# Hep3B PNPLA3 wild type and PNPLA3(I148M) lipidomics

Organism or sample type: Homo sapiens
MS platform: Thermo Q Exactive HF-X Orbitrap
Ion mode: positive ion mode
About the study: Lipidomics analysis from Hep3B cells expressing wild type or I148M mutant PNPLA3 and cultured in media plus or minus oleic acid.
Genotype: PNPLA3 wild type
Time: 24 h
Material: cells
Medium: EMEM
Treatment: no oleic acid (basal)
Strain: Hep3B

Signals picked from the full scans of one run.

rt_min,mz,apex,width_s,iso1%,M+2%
20.49,1686.4720,4.3e6,6,129,-
20.49,836.3262,1.4e6,3,-,-
20.49,830.7287,1.1e6,5,-,-
20.50,857.6980,5.4e6,5,56,22
20.50,1660.4604,4.4e6,5,121,90
20.50,665.5979,4.2e6,172,-,-
20.50,843.8897,2.2e6,6,-,-
20.50,829.7400,1.9e6,5,-,-
20.52,565.5148,6.0e6,7,31,-
20.52,668.6159,2.7e6,16,-,-
20.52,906.7602,1.9e6,5,-,-
20.52,1635.4498,1.8e6,4,-,-
20.52,540.4470,1.1e6,6,-,-
20.53,1002.8477,4.8e6,5,83,-
20.53,1772.5705,4.6e6,13,-,-
20.53,867.7843,3.0e6,5,-,-
20.53,1797.5839,2.8e6,7,89,70
20.53,831.6831,2.2e6,5,-,-
20.53,1774.5820,1.6e6,6,-,-
20.53,1027.9111,1.2e6,5,-,-
20.53,1670.5251,1.1e6,5,-,-
20.53,246.1009,9.0e5,6,-,-
20.55,983.8034,3.3e6,5,71,-
20.55,679.5661,2.5e6,6,-,-
20.55,759.6722,2.2e6,9,51,-
20.55,1034.8751,2.1e6,4,-,-
20.55,313.3209,1.8e6,20,-,-
20.55,909.7294,1.5e6,4,-,-
20.55,1810.5877,1.3e6,4,-,-
20.55,600.4677,1.2e6,16,-,-
20.55,1784.5730,8.8e5,4,-,-
20.56,745.6562,5.8e6,21,46,-
20.56,723.6008,3.2e6,22,66,-
20.56,718.6455,2.6e6,22,-,-
20.56,1006.8642,2.5e6,9,-,-
20.56,961.4855,2.3e6,5,-,-
20.56,944.2923,2.3e6,4,-,-
20.56,944.8266,2.2e6,5,-,-
20.56,939.8199,2.1e6,5,-,-
20.56,962.5046,1.5e6,4,-,-
20.56,1823.5978,1.5e6,5,151,108
20.56,945.2833,1.4e6,4,-,-
20.56,707.6062,1.2e6,8,-,-
20.56,217.1044,1.0e6,17,-,-
20.56,701.6545,9.1e5,8,-,-
20.56,920.7731,7.4e5,5,-,-
20.58,1008.8576,7.5e6,5,61,25
20.58,973.7623,5.9e6,5,63,36
20.58,1888.6356,3.8e6,4,-,-
20.58,994.8779,3.0e6,5,56,-
20.58,985.8819,2.8e6,21,-,-
20.58,935.8036,2.5e6,5,61,-
20.58,1863.6199,2.0e6,4,-,-
20.58,729.6578,1.8e6,8,-,-
20.58,704.6301,1.7e6,13,-,-
20.58,1800.5973,1.2e6,5,-,-
20.59,982.8417,4.6e6,4,-,-
20.59,653.5501,3.8e6,5,57,-
20.59,1836.6043,1.6e6,5,137,-
20.59,760.5824,1.5e6,15,-,-
20.59,1000.9006,1.1e6,5,-,-
20.61,1004.8632,6.2e6,5,101,-
20.61,947.7447,4.3e6,4,60,-
20.61,856.7434,3.2e6,3,-,-
20.61,657.5924,3.0e6,28,-,-
20.61,719.5747,2.5e6,5,-,-
20.61,963.9053,2.0e6,15,-,-
20.61,966.8491,1.9e6,5,-,-
20.61,419.3151,1.7e6,13,-,-
20.61,664.4567,1.2e6,9,-,-
20.62,923.7445,6.6e6,4,52,-
20.62,1599.4000,6.3e6,4,-,-
20.64,1811.5989,4.7e6,5,155,-
20.64,944.8631,4.6e6,4,-,-
20.64,687.6305,3.1e6,27,-,-
20.64,943.8433,2.7e6,5,-,-
20.64,225.6997,2.2e6,4,-,-
20.65,1785.5807,5.1e6,4,143,-
20.65,918.8433,5.0e6,4,-,-
20.65,1573.3886,4.9e6,4,92,-
20.65,897.7308,3.5e6,5,73,-
20.65,895.9266,2.9e6,5,-,-
20.65,225.7060,2.3e6,4,-,-
20.67,1741.5195,5.9e6,4,-,-
20.67,917.8299,4.5e6,6,-,-
20.68,885.4583,6.7e6,4,-,-
20.68,870.2485,6.3e6,5,-,-
20.68,214.3631,5.4e6,14,-,-
20.68,219.2023,3.9e6,5,-,-
20.68,1760.5710,3.9e6,5,-,-
20.68,219.4467,2.8e6,5,-,-
20.68,1759.5712,2.2e6,7,-,-
20.70,219.1957,4.7e6,5,-,-
20.71,1715.5099,5.0e6,9,-,-
20.73,214.3591,6.9e6,13,-,-
20.73,844.5662,5.2e6,6,-,-
20.73,212.9486,2.8e6,7,-,-
20.73,302.7929,2.4e6,11,-,-
20.74,859.1035,4.9e6,5,-,-
20.74,212.6920,4.4e6,7,-,-
20.74,212.6981,3.9e6,7,-,-
20.74,606.5507,3.2e6,12,-,-
20.74,871.7150,2.5e6,11,-,-
20.76,906.8102,7.5e6,9,67,-
20.76,212.9431,2.7e6,4,-,-
20.77,817.8872,3.5e6,4,-,-
20.77,978.8481,3.1e6,5,-,-
20.77,206.1886,2.7e6,6,-,-
20.77,818.8784,2.1e6,4,-,-
20.77,206.4394,2.0e6,5,-,-
20.79,1662.4783,6.8e6,4,99,56
20.79,1637.4631,5.8e6,5,74,-
20.79,832.7552,2.3e6,4,-,-
20.79,614.4831,1.8e6,22,-,-
20.80,580.5381,7.5e6,6,-,-
20.80,845.6995,3.9e6,5,59,-
20.80,1714.5097,1.8e6,5,-,-
20.82,966.8476,6.8e6,6,51,-
20.82,601.5187,2.4e6,5,-,-
20.82,629.5501,2.3e6,10,-,-
20.82,274.2737,2.1e6,58,-,-
20.82,482.4049,1.8e6,7,-,-
20.82,384.3253,1.3e6,20,-,-
20.83,1671.5376,6.4e6,7,131,76
20.83,907.7708,4.7e6,7,75,-
20.83,876.7003,3.8e6,4,-,-
20.83,958.8448,2.2e6,8,-,-
20.83,1787.6014,1.8e6,6,143,-
20.85,932.8259,6.8e6,4,46,-
20.85,888.8001,5.7e6,6,56,-
20.85,575.5026,5.4e6,8,40,-
20.85,1749.5845,4.7e6,9,126,81
20.85,897.7307,2.9e6,5,74,-
20.85,883.7633,2.1e6,4,-,-
20.85,570.4570,1.7e6,19,-,-
20.85,1729.5328,1.0e6,5,-,-
20.86,926.8167,6.3e6,5,77,-
20.86,729.6571,2.4e6,6,-,-
20.86,1646.5255,1.4e6,6,-,-
20.88,933.7865,2.7e6,6,52,-
20.88,663.4529,2.2e6,17,62,-
20.88,1498.3596,1.5e6,5,-,-
20.88,760.5828,1.4e6,5,-,-
20.89,921.7868,6.0e6,5,74,-
20.89,944.8515,4.0e6,7,-,-
20.89,843.7414,3.9e6,5,-,-
20.89,972.8563,3.0e6,6,55,-
20.89,959.8008,1.7e6,4,-,-
20.89,512.4153,8.4e5,14,-,-
20.91,1789.6142,6.5e6,4,81,53
20.91,1563.3985,2.6e6,9,-,-
20.91,1801.6166,2.5e6,6,136,88
20.91,883.1026,2.4e6,5,-,-
20.91,759.6720,2.4e6,23,-,-
20.91,1005.8629,2.2e6,10,-,-
20.91,1752.5928,2.0e6,10,-,-
20.91,1565.4086,2.0e6,8,-,-
20.91,963.9056,1.8e6,20,-,-
20.91,631.5649,1.8e6,4,-,-
20.91,1827.6292,1.8e6,10,141,95
20.91,1754.5427,9.0e5,5,-,-
20.92,911.7449,7.3e6,5,57,27
20.92,898.6375,4.4e6,4,-,-
20.92,932.8627,4.3e6,5,50,-
20.92,914.8175,4.2e6,5,66,-
20.92,891.7168,3.8e6,5,-,-
20.92,1775.6016,3.2e6,9,148,107
20.92,836.7684,3.2e6,4,-,-
20.92,837.7733,2.8e6,3,-,-
20.92,899.6552,2.7e6,3,-,-
20.92,1768.5591,2.2e6,6,149,-
20.92,968.8833,1.4e6,7,-,-
20.92,222.9510,1.1e6,4,-,-
20.92,628.4996,8.6e5,14,-,-
20.94,222.7062,1.2e6,5,-,-
20.94,1537.3858,1.0e6,12,-,-
20.94,222.8270,8.4e5,3,-,-
20.95,1743.5406,4.9e6,4,63,-
20.95,589.5188,2.6e6,7,38,-
20.95,1742.5384,2.5e6,5,-,-
20.97,885.7310,6.8e6,7,54,21
20.97,865.7047,4.2e6,4,-,-
20.97,1564.4020,3.1e6,7,-,-
20.97,666.6008,2.0e6,22,-,-
20.97,760.6722,1.2e6,17,-,-
20.97,216.4470,1.1e6,6,-,-
20.98,563.5027,6.2e6,5,39,-
20.98,1716.5201,4.0e6,4,122,73
20.98,216.1961,2.1e6,5,-,-
20.98,216.2024,1.7e6,6,-,-
21.00,1691.5101,3.6e6,4,-,-
21.00,857.4198,3.6e6,5,-,-
21.00,872.2746,3.5e6,4,-,-
21.00,873.2944,2.3e6,6,-,-
21.00,858.4091,2.2e6,5,-,-
21.00,584.4724,1.6e6,13,-,-
21.00,725.6870,1.4e6,19,56,-
21.00,680.4803,1.4e6,14,-,-
21.00,1538.3905,1.3e6,13,-,-
21.00,637.6236,1.0e6,6,-,-
